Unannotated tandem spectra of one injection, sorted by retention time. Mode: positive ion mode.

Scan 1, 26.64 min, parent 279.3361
149.1627/35.7
190.9949/3.4
197.1160/2.4
201.1184/17.3
205.0405/18.2
215.2107/2.2
219.1428/100.0
222.1678/4.8
243.1816/3.4
261.2226/4.4

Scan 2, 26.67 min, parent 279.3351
149.1219/31.6
168.9916/2.0
179.1794/2.9
201.0866/11.3
204.9686/8.6
205.1617/5.7
219.1360/100.0
261.1989/2.9

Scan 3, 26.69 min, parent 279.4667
149.1103/28.6
179.1167/3.8
201.1396/19.4
205.0903/17.1
207.1373/6.0
219.1398/100.0
220.1480/2.2

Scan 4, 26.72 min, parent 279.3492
149.1217/67.3
150.1169/4.3
201.0635/14.4
205.1191/27.2
219.1400/100.0
220.0860/2.7
255.1795/4.5
261.1852/5.1

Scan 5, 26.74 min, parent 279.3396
135.1792/3.7
149.1253/44.9
167.0859/6.8
173.0230/4.1
204.8104/3.7
205.1435/17.4
219.1286/100.0
221.0232/2.1
223.0544/3.4
261.1162/8.5

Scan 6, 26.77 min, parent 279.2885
149.0892/14.5
167.0855/3.2
173.1854/5.6
193.8982/4.8
197.1484/3.4
201.0345/22.4
205.0909/16.1
219.1345/100.0
220.2418/3.1
261.1168/3.0

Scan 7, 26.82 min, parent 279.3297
149.1405/23.0
191.1094/3.3
201.1113/16.0
205.0580/16.4
205.2056/3.4
219.1215/100.0
261.1184/4.1

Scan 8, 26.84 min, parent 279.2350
149.1106/34.7
191.2421/10.1
201.0848/13.8
205.1336/56.0
207.0546/3.4
219.0717/100.0
219.2656/4.5
220.1792/2.1
233.1171/4.5
261.0233/2.7

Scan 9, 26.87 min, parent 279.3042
149.1156/38.1
201.1105/13.7
201.2593/2.1
203.1484/2.3
204.9219/7.6
205.1749/14.5
219.0938/100.0
223.1380/7.8
233.2110/2.1

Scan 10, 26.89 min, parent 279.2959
149.1291/29.0
159.0231/4.0
167.1169/2.5
201.1263/21.9
204.0239/2.3
205.1581/15.6
219.1230/100.0
257.8358/5.9

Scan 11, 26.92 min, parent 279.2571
149.0851/24.3
190.1483/4.4
201.1808/17.8
205.1317/11.2
215.1188/4.7
219.1373/100.0
233.2141/4.0

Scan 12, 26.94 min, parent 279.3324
149.1159/23.3
169.1796/4.0
199.0233/3.8
201.1001/22.8
205.1368/9.0
215.2734/2.2
219.1022/100.0
220.0546/2.2

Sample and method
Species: Chlosyne lacinia
Method: positive mode, ion trap
Extract: methanol:water 7:3
Material: larvae
Study: C.lacinia e T. diversifolia
